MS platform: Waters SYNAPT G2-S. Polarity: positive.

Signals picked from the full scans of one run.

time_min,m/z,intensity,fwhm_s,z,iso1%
1.45,881.479,6.8e2,11,-,-
1.45,721.398,6.3e2,9,-,-
1.45,677.468,4.9e2,10,-,-
1.45,285.243,4.5e2,9,-,-
1.45,606.327,4.3e2,11,-,-
1.45,477.185,3.2e2,12,-,-
1.45,678.483,2.9e2,9,-,-
1.47,193.930,7.2e2,73,-,-
1.47,453.239,6.5e2,23,-,-
1.47,148.977,4.0e2,14,-,-
1.47,136.922,3.5e2,23,-,-
1.47,745.587,3.3e2,8,-,-
1.48,358.150,6.3e2,21,-,-
1.48,383.314,4.6e2,28,-,-
1.48,327.289,4.5e2,9,-,-
1.48,251.124,4.5e2,31,-,-
1.48,150.015,3.9e2,14,-,-
1.48,180.067,3.7e2,10,-,-
1.48,694.563,3.6e2,15,-,-
1.48,285.202,3.1e2,14,-,-
1.50,167.024,5.2e2,48,-,-
1.50,450.242,4.6e2,17,-,-
1.50,227.125,4.2e2,21,-,-
1.50,152.118,4.0e2,9,-,-
1.50,158.041,3.9e2,21,-,-
1.52,637.488,5.6e2,8,-,-
1.52,140.959,5.2e2,9,-,-
1.52,154.942,4.8e2,14,-,-
1.52,280.890,4.1e2,21,-,-
1.52,637.305,3.8e2,11,-,-
1.52,151.012,3.4e2,12,-,-
1.53,925.510,7.2e2,29,-,-
1.53,537.487,5.0e2,9,-,-
1.53,701.399,4.9e2,9,-,-
1.53,507.327,4.6e2,19,-,-
1.53,115.964,4.3e2,11,-,-
1.53,157.084,3.6e2,13,-,-
1.55,410.856,5.2e2,44,-,-
1.55,675.258,4.9e2,9,-,-
1.55,415.272,4.3e2,20,-,-
1.55,649.445,4.3e2,9,-,-
1.55,145.065,4.1e2,7,-,-
1.55,114.965,3.9e2,19,-,-
1.55,105.070,3.9e2,8,-,-
1.57,429.245,5.8e2,9,-,-
1.57,257.136,5.0e2,10,-,-
1.57,439.149,4.1e2,18,-,-
1.57,194.139,3.9e2,6,-,-
1.60,797.624,5.8e2,36,-,-
1.60,497.268,5.4e2,8,-,-
1.60,224.129,5.1e2,9,-,-
1.60,209.190,5.1e2,24,-,-
1.60,97.969,4.6e2,18,-,-
1.60,638.504,4.3e2,6,-,-
1.60,631.489,3.9e2,19,-,-
1.60,109.101,3.5e2,12,-,-
1.60,541.120,3.2e2,13,-,-
1.62,221.157,7.3e2,10,-,-
1.62,562.805,7.1e2,17,-,-
1.62,360.243,5.2e2,28,-,-
1.62,283.224,4.9e2,20,-,-
1.62,416.215,4.2e2,13,-,-
1.62,545.402,3.7e2,25,-,-
1.62,457.351,3.2e2,9,-,-
1.64,116.975,8.5e2,22,-,-
1.64,531.385,3.9e2,13,-,-
1.64,275.161,3.5e2,5,-,-
1.64,351.099,3.3e2,10,-,-
1.65,453.343,6.7e2,21,-,-
1.65,265.132,6.0e2,13,-,-
1.65,360.321,4.8e2,7,-,-
1.65,493.786,4.1e2,12,-,-
1.65,204.888,3.1e2,10,-,-
1.67,336.129,6.6e2,9,-,-
1.67,158.041,5.3e2,12,-,-
1.67,339.344,2.6e2,6,-,-
1.69,675.592,9.0e2,8,-,-
1.69,493.348,5.1e2,23,-,-
1.71,429.231,6.1e2,15,-,-
1.71,109.077,4.6e2,11,-,-
1.71,421.224,4.4e2,8,-,-
1.71,288.253,4.0e2,21,-,-
1.71,595.174,3.6e2,10,-,-
1.71,215.035,3.4e2,7,-,-
1.72,701.406,5.7e2,20,-,-
1.72,787.587,4.5e2,12,-,-
1.72,555.392,2.9e2,10,-,-
1.76,362.926,4.4e2,7,-,-
1.76,244.263,3.8e2,14,-,-
1.78,386.166,6.6e2,41,-,-
1.78,130.967,5.0e2,15,-,-
1.78,154.941,4.3e2,12,-,-
1.79,408.212,6.1e2,27,-,-
1.79,194.137,4.8e2,10,-,-
1.79,453.238,4.7e2,10,-,-
1.79,570.368,3.8e2,15,-,-
1.81,180.111,3.7e2,11,-,-
1.81,165.008,3.5e2,9,-,-
1.83,584.816,4.2e2,17,-,-
1.83,236.028,3.7e2,12,-,-
1.84,897.495,3.5e2,14,-,-
1.86,722.596,4.1e2,16,-,-
1.86,98.984,4.1e2,11,-,-
1.86,196.002,3.9e2,7,-,-
1.86,319.224,3.6e2,9,-,-
1.86,210.951,3.2e2,9,-,-
1.91,531.398,5.9e2,7,-,-
1.93,537.487,3.7e2,7,-,-
